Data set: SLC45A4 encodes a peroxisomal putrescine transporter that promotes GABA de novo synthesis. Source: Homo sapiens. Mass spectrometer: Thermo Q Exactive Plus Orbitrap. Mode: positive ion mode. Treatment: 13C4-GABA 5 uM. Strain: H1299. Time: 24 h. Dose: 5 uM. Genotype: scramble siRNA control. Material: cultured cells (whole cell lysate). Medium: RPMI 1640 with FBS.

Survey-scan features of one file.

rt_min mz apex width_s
2.65 237.978 3.3e4 51
2.66 297.006 8.7e4 56
2.68 168.065 1.3e5 10
2.68 440.002 3.9e4 52
2.68 532.160 3.3e4 18
2.69 136.062 1.4e5 15
2.69 299.970 1.1e5 56
2.69 265.955 1.0e5 54
2.69 356.990 4.3e4 57
2.69 150.055 4.1e4 10
2.69 201.026 1.5e5 61
2.69 142.035 1.3e5 62
2.69 162.907 5.2e4 56
2.69 145.133 3.2e4 59
2.70 316.226 3.2e4 24
2.72 282.013 9.6e4 60
2.72 186.043 4.1e4 57
2.73 218.033 2.0e5 64
2.73 341.941 4.3e4 53
2.73 112.979 5.2e4 62
2.75 296.242 4.3e4 59
2.75 94.101 3.6e4 7
2.76 132.089 3.2e4 43
2.77 202.056 5.9e4 60
2.77 245.042 3.3e4 52
2.78 184.003 2.9e5 56
2.80 249.999 4.3e4 14
2.81 172.097 4.6e4 52
2.81 254.996 4.1e4 52
2.83 255.980 1.3e5 56
2.83 158.117 3.7e4 32
2.84 225.072 2.0e5 62
2.84 280.953 1.3e5 57
2.84 336.310 5.1e4 62
2.84 268.103 1.5e5 9
2.84 227.069 4.2e4 55
2.87 141.983 4.8e4 60
2.87 159.015 4.5e4 60
2.91 126.022 4.4e4 60
2.91 243.083 3.4e4 61
